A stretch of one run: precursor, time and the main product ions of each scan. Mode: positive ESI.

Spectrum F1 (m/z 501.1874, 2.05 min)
159.093 : 726; 178.059 : 853
185.085 : 618; 211.108 : 563
220.058 : 563; 249.980 : 709
254.983 : 726; 279.955 : 563
281.032 : 672; 283.077 : 690
301.983 : 545; 302.052 : 545
313.129 : 999; 348.112 : 654
367.153 : 672; 372.150 : 763
399.720 : 908; 433.392 : 981
438.228 : 745; 439.191 : 690
440.765 : 654; 487.130 : 709

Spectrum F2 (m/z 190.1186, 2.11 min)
80.057 : 41; 103.958 : 360
125.063 : 418; 136.032 : 450
144.104 : 999; 145.098 : 172
145.132 : 344; 149.964 : 344
155.028 : 352; 167.974 : 410
174.035 : 410

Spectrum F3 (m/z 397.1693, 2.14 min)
107.057 : 98; 124.996 : 426
133.075 : 303; 137.099 : 254
167.075 : 999; 196.993 : 426
199.147 : 188; 211.134 : 369
215.144 : 123; 230.046 : 229
251.127 : 385; 253.118 : 360
287.025 : 172; 290.180 : 295
291.082 : 475; 299.058 : 426
323.164 : 352; 345.137 : 500
379.232 : 287

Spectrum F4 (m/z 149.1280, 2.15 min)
102.052 : 386; 115.039 : 455
130.007 : 999; 130.082 : 317
131.001 : 386; 139.120 : 495
147.068 : 435

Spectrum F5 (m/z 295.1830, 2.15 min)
76.920 : 175; 111.072 : 211
138.949 : 237; 160.133 : 288
162.062 : 206; 167.104 : 206
176.999 : 268; 177.131 : 232
183.135 : 211; 209.086 : 221
233.078 : 258; 235.051 : 190
235.130 : 263; 244.057 : 216
249.040 : 216; 253.089 : 252
256.029 : 242; 274.977 : 175
277.212 : 278; 278.120 : 201
279.223 : 232; 293.238 : 999

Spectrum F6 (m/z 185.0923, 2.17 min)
97.064 : 618; 97.968 : 525
98.965 : 669; 105.043 : 453
113.027 : 453; 125.064 : 999
139.075 : 598; 141.959 : 834
142.041 : 618; 147.078 : 453
151.076 : 834; 153.054 : 804
154.041 : 587; 154.061 : 515
162.998 : 443; 163.946 : 453
165.093 : 577; 167.069 : 927
169.089 : 515; 171.058 : 566
174.059 : 515; 183.098 : 793

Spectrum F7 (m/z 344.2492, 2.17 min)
87.999 : 327; 97.990 : 235
110.034 : 259; 125.059 : 264
138.033 : 255; 139.033 : 226
148.830 : 235; 153.053 : 235
154.066 : 245; 156.071 : 230
170.055 : 221; 177.112 : 226
178.902 : 269; 185.082 : 999
249.015 : 327; 267.169 : 226
283.111 : 245; 311.217 : 312
324.306 : 240; 327.085 : 394
327.195 : 533; 342.252 : 279

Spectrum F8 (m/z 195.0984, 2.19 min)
107.072 : 737; 108.943 : 999
125.059 : 818; 128.954 : 573
128.975 : 933; 136.076 : 753
138.070 : 720; 146.983 : 917
151.040 : 606; 155.989 : 606
173.044 : 687; 173.063 : 377
176.028 : 737; 179.070 : 197
179.112 : 328; 181.209 : 442
192.989 : 524; 193.097 : 753

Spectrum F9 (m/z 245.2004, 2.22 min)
153.092 : 917; 183.103 : 671
186.090 : 852; 187.063 : 737
208.135 : 573; 209.149 : 802
210.054 : 917; 211.129 : 900
228.858 : 98; 229.108 : 999

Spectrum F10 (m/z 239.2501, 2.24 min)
97.076 : 678; 100.115 : 892
102.946 : 749; 106.024 : 535
109.030 : 945; 125.063 : 678
132.928 : 285; 166.918 : 892
170.052 : 963; 177.086 : 731
180.802 : 999; 193.080 : 696
203.047 : 749; 210.060 : 624
210.112 : 660; 216.972 : 714
222.179 : 820; 223.132 : 482
229.120 : 392; 237.004 : 749
237.068 : 589; 237.117 : 785

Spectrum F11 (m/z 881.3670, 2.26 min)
158.051 : 538; 185.109 : 442
386.041 : 509; 405.181 : 442
407.203 : 547; 441.166 : 365
497.138 : 480; 501.155 : 999
502.174 : 547; 531.167 : 346
545.062 : 480; 559.099 : 442
677.160 : 432; 705.266 : 538
712.105 : 509; 723.938 : 480
773.229 : 653; 779.184 : 442
831.175 : 375; 835.771 : 346
863.246 : 365; 879.371 : 461

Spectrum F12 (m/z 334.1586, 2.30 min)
109.064 : 437; 136.048 : 420
137.058 : 663; 138.068 : 554
143.070 : 395; 151.045 : 479
163.039 : 428; 167.070 : 604
168.072 : 512; 169.067 : 487
188.069 : 646; 202.042 : 462
205.101 : 999; 215.133 : 395
225.108 : 512; 260.080 : 562
267.045 : 395; 271.107 : 411
303.122 : 646; 305.086 : 529
305.141 : 428; 317.143 : 386

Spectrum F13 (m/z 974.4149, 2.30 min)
125.063 : 133; 133.057 : 152
151.077 : 136; 185.082 : 246
197.080 : 143; 227.092 : 295
271.054 : 146; 299.112 : 162
329.126 : 146; 347.125 : 136
451.018 : 152; 455.951 : 185
496.202 : 545; 496.349 : 156
497.208 : 159; 501.156 : 999
502.169 : 185; 674.093 : 169
801.631 : 136; 860.069 : 140
909.721 : 140; 912.002 : 237

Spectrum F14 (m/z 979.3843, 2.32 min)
171.960 : 181; 273.046 : 143
301.098 : 152; 317.089 : 133
356.058 : 136; 396.856 : 178
405.959 : 130; 419.910 : 130
435.155 : 187; 497.194 : 127
501.157 : 999; 502.160 : 260
503.166 : 127; 503.218 : 127
668.165 : 136; 738.214 : 140
757.123 : 162; 810.111 : 136
885.389 : 149; 959.593 : 216
976.465 : 143; 977.765 : 162

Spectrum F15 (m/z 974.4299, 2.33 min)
182.987 : 376; 185.082 : 401
194.058 : 444; 248.978 : 367
277.103 : 333; 281.105 : 341
289.150 : 418; 301.129 : 367
347.130 : 435; 353.135 : 341
370.107 : 427; 496.208 : 640
499.177 : 350; 501.156 : 999
560.271 : 418; 735.156 : 367
760.099 : 538; 764.627 : 427
780.151 : 350; 921.988 : 700
963.147 : 683; 972.390 : 359

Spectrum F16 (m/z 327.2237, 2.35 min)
116.071 : 383; 124.968 : 300
128.948 : 524; 132.103 : 333
133.084 : 325; 202.161 : 300
209.152 : 450; 229.156 : 350
240.985 : 333; 242.028 : 275
267.267 : 408; 269.033 : 191
275.165 : 291; 285.279 : 999
286.284 : 391; 294.180 : 458
310.911 : 350; 312.141 : 333
325.084 : 241; 325.171 : 849

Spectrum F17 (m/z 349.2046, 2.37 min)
131.044 : 720; 169.065 : 617
169.197 : 661; 185.082 : 837
197.997 : 308; 208.054 : 455
219.131 : 588; 220.069 : 690
224.944 : 558; 257.088 : 544
292.081 : 573; 304.172 : 646
311.069 : 999; 324.249 : 367
324.736 : 705; 331.111 : 558
331.147 : 485; 331.256 : 544
347.251 : 734

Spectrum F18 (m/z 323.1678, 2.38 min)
96.903 : 111; 201.115 : 422
208.939 : 266; 210.043 : 688
215.190 : 366; 220.965 : 422
221.119 : 544; 226.127 : 444
228.964 : 511; 246.975 : 433
247.244 : 422; 249.138 : 588
251.051 : 455; 260.179 : 311
266.191 : 566; 267.273 : 999
281.249 : 422; 285.276 : 477
299.267 : 511; 307.147 : 344
321.124 : 832; 321.245 : 289

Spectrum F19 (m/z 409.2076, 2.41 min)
120.082 : 564; 128.041 : 738
152.140 : 709; 191.064 : 608
209.077 : 622; 224.171 : 564
236.964 : 579; 250.071 : 637
260.157 : 694; 319.038 : 637
341.240 : 593; 347.110 : 579
349.137 : 651; 350.984 : 593
354.209 : 825; 364.766 : 868
383.117 : 680; 385.732 : 550
402.470 : 999; 406.219 : 796
407.138 : 535; 407.195 : 796

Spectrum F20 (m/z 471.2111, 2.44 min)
123.084 : 520; 131.008 : 575
185.044 : 999; 209.079 : 712
241.133 : 506; 243.090 : 752
252.124 : 534; 277.089 : 712
283.162 : 643; 284.120 : 492
284.294 : 575; 299.153 : 670
314.998 : 520; 379.143 : 492
384.240 : 862; 410.196 : 725
413.269 : 452; 425.080 : 643
443.166 : 725; 469.111 : 520
469.187 : 739; 469.245 : 465

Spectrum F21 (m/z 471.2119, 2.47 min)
123.048 : 505; 136.076 : 516
151.077 : 472; 174.032 : 461
181.102 : 439; 186.022 : 384
193.014 : 428; 200.030 : 494
202.259 : 395; 283.117 : 527
283.145 : 560; 288.991 : 483
299.067 : 395; 327.240 : 483
349.122 : 428; 352.066 : 648
374.680 : 527; 423.100 : 450
424.895 : 428; 435.495 : 494
463.743 : 428; 469.173 : 999

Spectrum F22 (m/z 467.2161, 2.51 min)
152.998 : 906; 153.050 : 833
153.138 : 703; 158.900 : 666
160.051 : 703; 227.077 : 721
237.127 : 796; 241.090 : 833
243.090 : 944; 255.265 : 629
270.922 : 666; 279.123 : 666
287.140 : 648; 289.096 : 740
295.112 : 685; 344.061 : 629
378.961 : 740; 402.226 : 999
413.823 : 796; 419.253 : 666
451.208 : 721; 465.218 : 851

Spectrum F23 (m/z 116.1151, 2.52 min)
113.962 : 910; 114.091 : 999

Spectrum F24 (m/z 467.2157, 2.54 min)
94.937 : 541; 113.025 : 555
142.022 : 569; 198.092 : 555
217.065 : 694; 223.088 : 638
235.967 : 749; 258.052 : 708
258.829 : 610; 271.103 : 624
276.053 : 763; 279.150 : 708
283.151 : 652; 283.178 : 999
293.187 : 804; 357.223 : 596
393.197 : 638; 402.210 : 902
445.746 : 749; 447.079 : 680
456.240 : 722; 462.137 : 610

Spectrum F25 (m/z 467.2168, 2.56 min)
111.055 : 708; 137.015 : 690
181.062 : 999; 199.001 : 636
217.045 : 944; 217.065 : 854
229.148 : 672; 249.141 : 690
254.163 : 672; 258.945 : 744
269.986 : 763; 281.147 : 763
296.060 : 799; 302.059 : 926
303.076 : 763; 351.133 : 690
358.364 : 726; 378.082 : 654
405.105 : 763; 407.170 : 726
428.303 : 708; 449.405 : 799

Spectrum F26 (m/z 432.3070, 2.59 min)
133.082 : 274; 159.093 : 323
167.073 : 262; 177.115 : 311
198.056 : 250; 204.129 : 292
208.094 : 250; 220.217 : 317
221.136 : 256; 272.027 : 305
290.691 : 280; 302.153 : 299
323.096 : 311; 326.665 : 347
327.204 : 268; 328.127 : 286
345.092 : 250; 414.848 : 250
415.256 : 999; 416.256 : 426
417.255 : 317; 428.237 : 360

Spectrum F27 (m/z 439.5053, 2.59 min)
95.065 : 155; 106.053 : 158
126.047 : 136; 155.117 : 136
160.997 : 148; 186.126 : 161
197.091 : 155; 205.088 : 152
298.142 : 148; 325.396 : 139
345.140 : 155; 394.141 : 152
408.718 : 158; 418.899 : 167
423.166 : 173; 423.192 : 142
430.484 : 186; 430.964 : 179
431.224 : 155; 435.717 : 195
437.125 : 142; 437.237 : 999

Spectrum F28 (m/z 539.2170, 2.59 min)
104.056 : 605; 181.043 : 915
182.050 : 718; 195.093 : 760
199.054 : 718; 210.112 : 633
228.070 : 675; 267.065 : 619
297.243 : 690; 301.112 : 788
313.154 : 633; 329.155 : 718
343.117 : 675; 367.157 : 647
377.146 : 619; 480.978 : 999
483.196 : 605; 487.139 : 661
489.496 : 915; 489.993 : 943
496.699 : 816; 504.750 : 605

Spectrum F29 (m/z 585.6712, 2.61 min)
106.051 : 720; 129.104 : 984
181.050 : 823; 199.070 : 926
205.048 : 735; 228.131 : 764
281.112 : 837; 291.106 : 808
333.709 : 867; 334.139 : 691
337.150 : 793; 369.235 : 749
424.711 : 984; 445.226 : 793
514.802 : 926; 515.515 : 793
517.750 : 764; 518.787 : 735
582.245 : 764; 582.822 : 999
583.185 : 808; 584.009 : 852

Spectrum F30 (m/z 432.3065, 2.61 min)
96.996 : 103; 121.065 : 130
133.087 : 236; 149.063 : 113
160.195 : 110; 174.019 : 103
177.115 : 100; 208.934 : 103
213.120 : 113; 221.141 : 118
251.124 : 128; 260.976 : 103
305.719 : 133; 309.184 : 100
339.889 : 103; 360.061 : 125
373.384 : 103; 386.107 : 163
386.197 : 168; 412.731 : 110
415.253 : 999; 416.260 : 236

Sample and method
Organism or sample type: Homo sapiens
Acquired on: maXis
Clinical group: healthy
Material: skin swab
Extract: ethanol-water (1:1)
Method: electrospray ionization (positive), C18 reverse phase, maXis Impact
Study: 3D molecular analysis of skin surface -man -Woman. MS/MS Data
